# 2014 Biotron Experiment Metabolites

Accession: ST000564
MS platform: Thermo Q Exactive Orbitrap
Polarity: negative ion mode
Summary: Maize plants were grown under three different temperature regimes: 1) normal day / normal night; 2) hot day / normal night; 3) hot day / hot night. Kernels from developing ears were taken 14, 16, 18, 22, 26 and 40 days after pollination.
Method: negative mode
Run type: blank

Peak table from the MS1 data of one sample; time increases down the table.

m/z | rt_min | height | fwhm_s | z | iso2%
149.0356 | 0.07 | 1.3e5 | 3 | - | -
72.0085 | 0.08 | 6.3e4 | 2 | - | -
484.7878 | 0.09 | 1.4e5 | 2 | - | -
403.8489 | 0.09 | 1.4e5 | 1 | - | -
486.7665 | 0.09 | 1.2e5 | 2 | - | -
102.9753 | 0.09 | 1.2e5 | 1 | - | -
139.9424 | 0.09 | 1.1e5 | 2 | - | -
191.9236 | 0.09 | 1.1e5 | 4 | - | -
478.7766 | 0.09 | 1.1e5 | 1 | - | -
340.8538 | 0.09 | 1.0e5 | 2 | - | -
300.8313 | 0.09 | 9.8e4 | 2 | - | -
101.0240 | 0.09 | 8.3e4 | 20 | - | -
252.8293 | 0.09 | 7.2e4 | 2 | - | -
102.9332 | 0.09 | 5.0e4 | 2 | - | -
114.0025 | 0.09 | 4.0e4 | 16 | - | -
188.9242 | 0.09 | 3.9e4 | 2 | - | -
408.8231 | 0.10 | 1.5e5 | 2 | - | -
207.9184 | 0.10 | 9.0e4 | 2 | - | -
115.0400 | 0.10 | 7.5e4 | 6 | - | -
111.0086 | 0.10 | 6.3e4 | 18 | - | -
179.9363 | 0.10 | 6.0e4 | 9 | - | -
125.0242 | 0.10 | 5.8e4 | 8 | - | -
261.8820 | 0.10 | 4.7e4 | 1 | - | -
138.0197 | 0.10 | 4.1e4 | 7 | - | -
154.0145 | 0.10 | 3.7e4 | 2 | - | -
124.0403 | 0.10 | 2.4e4 | 7 | - | -
264.8811 | 0.10 | 1.5e5 | 5 | - | -
323.9032 | 0.10 | 1.2e5 | 3 | 1 | -
118.0298 | 0.10 | 8.5e4 | 7 | - | -
84.0085 | 0.10 | 7.9e4 | 6 | - | -
540.8211 | 0.10 | 7.7e4 | 3 | - | -
135.0452 | 0.10 | 4.6e4 | 4 | - | -
406.8461 | 0.10 | 4.2e4 | 3 | - | -
393.8932 | 0.10 | 2.7e4 | 5 | - | -
316.8009 | 0.10 | 2.2e4 | 3 | - | -
139.9978 | 0.10 | 2.1e4 | 3 | - | -
80.0248 | 0.10 | 2.0e4 | 5 | - | -
195.9364 | 0.10 | 1.9e4 | 4 | - | -
111.0449 | 0.10 | 1.7e4 | 5 | - | -
123.0087 | 0.11 | 1.1e5 | 10 | - | -
130.0143 | 0.11 | 5.9e4 | 6 | - | -
140.0351 | 0.11 | 4.1e4 | 10 | - | -
155.9913 | 0.11 | 3.9e4 | 6 | - | -
169.8681 | 0.11 | 3.4e4 | 4 | - | -
252.9028 | 0.11 | 3.3e4 | 12 | - | -
310.8872 | 0.11 | 3.2e4 | 2 | - | -
113.9807 | 0.11 | 2.9e4 | 5 | - | -
402.8294 | 0.11 | 2.3e4 | 4 | - | -
270.9135 | 0.11 | 2.1e4 | 8 | - | -
199.9811 | 0.11 | 2.0e4 | 6 | - | -
375.8433 | 0.11 | 2.0e4 | 13 | - | -
159.8936 | 0.11 | 1.8e4 | 2 | - | -
226.9037 | 0.11 | 1.6e4 | 3 | - | -
240.8844 | 0.11 | 1.6e4 | 3 | - | -
98.9751 | 0.11 | 7.5e4 | 2 | - | -
456.8611 | 0.11 | 7.3e4 | 13 | - | -
362.8743 | 0.11 | 5.0e4 | 8 | - | -
125.8998 | 0.11 | 2.5e4 | 4 | - | -
142.0508 | 0.11 | 1.6e4 | 3 | - | -
72.9924 | 0.12 | 1.4e5 | 22 | - | -
248.8867 | 0.12 | 1.0e5 | 10 | - | -
99.0083 | 0.12 | 9.9e4 | 20 | - | -
127.9989 | 0.12 | 5.7e4 | 10 | - | -
137.0243 | 0.12 | 2.9e4 | 13 | - | -
192.9914 | 0.12 | 2.8e4 | 6 | - | -
165.9059 | 0.12 | 2.5e4 | 7 | - | -
430.8614 | 0.12 | 2.4e4 | 8 | - | -
312.8541 | 0.12 | 1.8e4 | 4 | - | -
112.0402 | 0.13 | 7.3e4 | 17 | - | -
167.8710 | 0.13 | 6.3e4 | 6 | - | -
384.8615 | 0.13 | 4.2e4 | 15 | - | -
139.9990 | 0.13 | 3.0e4 | 6 | - | -
412.8528 | 0.13 | 2.9e4 | 4 | - | -
250.8836 | 0.13 | 2.6e4 | 6 | - | -
154.9423 | 0.13 | 2.4e4 | 2 | - | -
154.0508 | 0.13 | 2.2e4 | 2 | - | -
231.8942 | 0.13 | 2.1e4 | 4 | - | -
146.9234 | 0.13 | 1.5e5 | 6 | - | -
98.9751 | 0.13 | 8.3e4 | 1 | - | -
462.8778 | 0.13 | 5.1e4 | 15 | - | -
100.9722 | 0.13 | 4.0e4 | 6 | - | -
174.8647 | 0.13 | 3.7e4 | 5 | - | -
327.9056 | 0.13 | 3.1e4 | 7 | - | -
102.0194 | 0.13 | 3.1e4 | 11 | - | -
179.0559 | 0.13 | 2.1e4 | 5 | - | -
322.8871 | 0.13 | 2.0e4 | 3 | - | -
530.8644 | 0.13 | 1.6e4 | 4 | - | -
162.0487 | 0.13 | 1.6e4 | 2 | - | -
241.8920 | 0.13 | 1.5e4 | 4 | - | -
139.0035 | 0.14 | 2.6e4 | 7 | - | -
168.8753 | 0.14 | 2.4e4 | 6 | - | -
116.0351 | 0.14 | 2.3e4 | 10 | - | -
186.8653 | 0.14 | 2.1e4 | 5 | - | -
316.8742 | 0.14 | 6.9e4 | 13 | - | -
113.0241 | 0.14 | 6.8e4 | 20 | - | -
103.0033 | 0.14 | 3.3e4 | 12 | - | -
117.9879 | 0.14 | 2.3e4 | 5 | - | -
392.8947 | 0.14 | 1.7e4 | 11 | - | -
156.9251 | 0.14 | 1.7e4 | 4 | - | -
93.0089 | 0.14 | 1.6e4 | 9 | - | -
